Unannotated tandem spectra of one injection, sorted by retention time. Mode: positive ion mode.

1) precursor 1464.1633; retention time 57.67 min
745.7301 100
719.7303 94
744.7386 68
718.7227 66
720.7007 61
746.7273 50
759.7668 13
733.7273 12
1405.3157 11
758.7679 10
732.7373 9
928.9214 8
760.7405 8
734.7542 8
902.7784 7
903.8765 6
927.8136 5
901.7837 4
929.8119 4

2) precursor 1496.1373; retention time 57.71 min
721.7372 100
776.7953 83
720.7266 54
775.8466 54
777.8462 51
719.8424 41
745.7095 32
760.7673 31
774.8250 29
746.8829 27
735.6561 27
722.7972 27
1437.3534 24
736.7297 23
751.7158 23
750.8292 22
748.8500 22
718.9216 20
789.9599 20
778.8695 18
749.6534 16
959.2240 14
960.2042 14
752.8163 13
747.8073 13
762.8757 12
761.7933 11
734.6932 10
790.7639 9
744.9192 8
792.7200 7
868.6215 7
743.8920 7
364.4181 6
933.9608 6
942.1949 5

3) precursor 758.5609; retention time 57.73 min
184.0733 100
294.3156 75

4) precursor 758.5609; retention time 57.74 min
184.0645 100
617.7048 15
603.7156 5

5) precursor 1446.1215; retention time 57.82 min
744.7530 100
629.7126 26
603.6685 24
770.8853 9
770.2426 5
702.7695 5

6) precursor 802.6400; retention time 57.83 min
418.3680 100
183.9959 44
385.3103 27
784.6575 14
744.7720 8
758.5297 6
184.9709 4

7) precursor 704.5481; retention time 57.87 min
340.2927 100
341.2953 62
339.2893 58
184.0730 24
314.2769 16
365.2638 13
313.2741 13
364.2614 9
315.2802 8
366.2667 8
267.2880 5
266.2832 4

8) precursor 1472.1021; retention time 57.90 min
629.7999 100
770.8468 58
702.6466 26
770.1296 22
869.9047 9
628.7181 9
993.1920 7
910.7408 4

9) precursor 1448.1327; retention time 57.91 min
745.6967 100
744.7140 86
746.6926 66
604.6332 43
630.6450 32
605.7167 30
603.6373 28
770.7317 23
703.6861 22
629.7549 21
771.7490 17
927.8384 14
704.6137 14
631.7031 14
702.6390 13
968.1299 9
928.9056 6
537.8264 6
769.9857 5
678.7274 5
772.7382 4
969.0796 4

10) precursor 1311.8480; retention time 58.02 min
604.7134 100
1090.9082 84
1294.0963 81
1149.9573 70
928.9778 57
946.8817 46
1108.1427 43
1108.9155 31
622.5747 26
760.6285 23
825.8574 21
766.8240 19
744.5790 11
1293.0608 10
1107.2987 10
698.6602 10
779.6411 9
761.9629 8
291.2793 7
796.5208 7
853.8076 7
1091.8917 7
971.7021 6
987.5585 5
606.6179 5
930.6289 4
690.1855 4

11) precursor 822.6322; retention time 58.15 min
183.9862 100
763.7238 12
184.9879 12

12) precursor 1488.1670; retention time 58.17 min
744.7600 100
745.7295 64
758.7257 13
759.7534 9
927.7917 7
928.7915 5

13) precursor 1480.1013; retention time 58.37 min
720.8694 100
721.7672 93
760.8152 60
747.7949 43
761.8367 40
904.9946 38
735.7900 36
746.8505 35
734.8659 34
904.0698 23
722.8394 22
905.9691 19
719.8660 14
759.8866 12
774.9407 12
763.7139 11
762.7892 10
1422.3784 9
944.9336 9
1421.4822 6
776.0220 6
748.8928 6
734.2314 6
736.8053 6
943.8140 6
745.6759 5
749.8761 5
918.9570 5
718.7633 4

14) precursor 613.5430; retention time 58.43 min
358.1396 100
308.3223 98
357.1171 98
356.1228 79
307.3143 72
595.7281 64
277.2141 59
594.6808 52
309.3212 48
355.1354 37
520.5972 29
521.6207 27
151.0260 26
538.5988 25
286.1956 24
285.2122 21
539.6604 20
163.0930 19
269.2192 16
270.2640 16
295.2241 13
287.2614 13
271.2321 13
577.6109 12
305.2995 12
268.1573 11
203.1803 11
259.2098 11
288.3482 11
580.2002 11
333.3990 10
373.2644 10
179.0697 10
161.1721 8
282.1212 7
204.2158 7

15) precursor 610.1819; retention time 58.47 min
355.0701 100
221.0845 23
281.0514 13
299.0619 11
415.0373 11
285.0099 10
400.9847 9
149.0450 9
239.0952 8
489.0563 4

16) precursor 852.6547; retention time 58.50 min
721.7692 100
794.8045 98
184.0549 76
720.9379 30
793.7466 27
669.5645 12
185.1414 9
792.7937 9
627.7668 8
835.0417 8
735.7161 8
488.4974 7
722.4007 7
711.7098 7
186.0125 6
667.8499 6
241.0850 5
740.9384 5
820.8455 5
593.5325 5
490.7144 4

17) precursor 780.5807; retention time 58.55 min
388.2929 100
184.0732 79
389.2960 63
387.2895 53
393.2958 17
392.2925 11
394.2986 7
362.2772 5
295.3187 5
294.3157 5

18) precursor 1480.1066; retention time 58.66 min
720.7406 100
762.7616 94
718.7501 78
746.7741 59
760.7571 48
903.6949 44
721.7726 42
734.8292 42
904.7880 35
759.7755 31
735.7477 21
1421.2316 19
745.8914 14
776.7744 14
719.7709 14
732.7075 13
943.8350 11
748.8349 10
761.9341 10
752.5907 9
901.8804 9
744.9370 9
718.1176 7
917.8749 7
945.7185 7
747.6726 6
774.8818 5

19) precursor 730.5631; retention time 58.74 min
338.2769 100
337.2734 61
339.2798 53
184.0727 24
393.2966 12
392.2924 10
394.3000 7

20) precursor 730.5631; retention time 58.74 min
393.4235 100
392.4279 61
394.4014 59
712.7252 28
338.3839 24
339.3505 15
337.3577 14
589.7411 6

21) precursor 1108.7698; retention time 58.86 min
1090.9656 100
604.7841 55
928.8348 18
946.8796 12
622.6389 9
766.8655 7
586.6668 6

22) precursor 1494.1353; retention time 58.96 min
606.6823 100
605.6242 56
607.7109 54
747.7158 47
746.5902 38
748.6585 31
762.7252 20
732.8533 18

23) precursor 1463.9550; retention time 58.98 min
720.8705 100
1446.1487 62
746.9144 62
1030.0726 33
732.7825 20
720.2173 19
1230.3297 17
744.8658 16
718.7241 16
745.8278 13
894.0348 13
901.9742 11
1322.9856 11
539.7207 11
743.5893 9
1127.8080 8
760.7859 8
1183.8389 8
1421.3975 8
556.5310 8
845.6022 8
1362.2374 7
700.7361 6
905.7461 6
721.8199 6
927.8628 6
676.5911 5
865.8738 5
944.8668 5
1405.4453 5
1182.9454 5
847.5919 4

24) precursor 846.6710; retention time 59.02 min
705.7629 100
184.0556 28
788.9106 15

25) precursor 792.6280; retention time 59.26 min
184.0733 100
185.0769 31
186.0776 28
187.0811 5

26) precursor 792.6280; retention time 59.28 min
184.0241 100
733.6574 51
185.0414 36
186.0335 26
651.6813 6

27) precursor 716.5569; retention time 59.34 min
378.3733 100
339.3751 25
698.7110 12

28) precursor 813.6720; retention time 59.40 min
184.0351 100
753.6887 35
185.0253 17
794.8045 11
795.8881 11
754.7745 9
752.6407 6
629.6852 5

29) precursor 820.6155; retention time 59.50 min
184.0076 100
679.6989 38
552.4528 15
760.6651 11
761.6965 9
504.4147 8
678.7141 6
677.9254 5
508.4869 4

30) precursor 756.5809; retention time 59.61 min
184.0731 100
364.2924 17
365.2951 10
146.9818 10
363.2897 10
125.0000 5

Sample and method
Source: Papio anubis
Acquired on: LTQ Orbitrap Velos (Thermo Scientific)
Study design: Study of how moderate maternal nutrient restriction causing intrauterine growth restriction affects fetal baboon cardiac tissue. Lipidomics of fetal heart tissue was done, with fetuses from control-fed or 70% diet-restricted mothers.
Material: fetal cardiac tissue
Title: MetaboLights MTBLS426 - GNPS Sexual dimorphism in the fetal cardiac response to maternal nutrient restriction.
MassIVE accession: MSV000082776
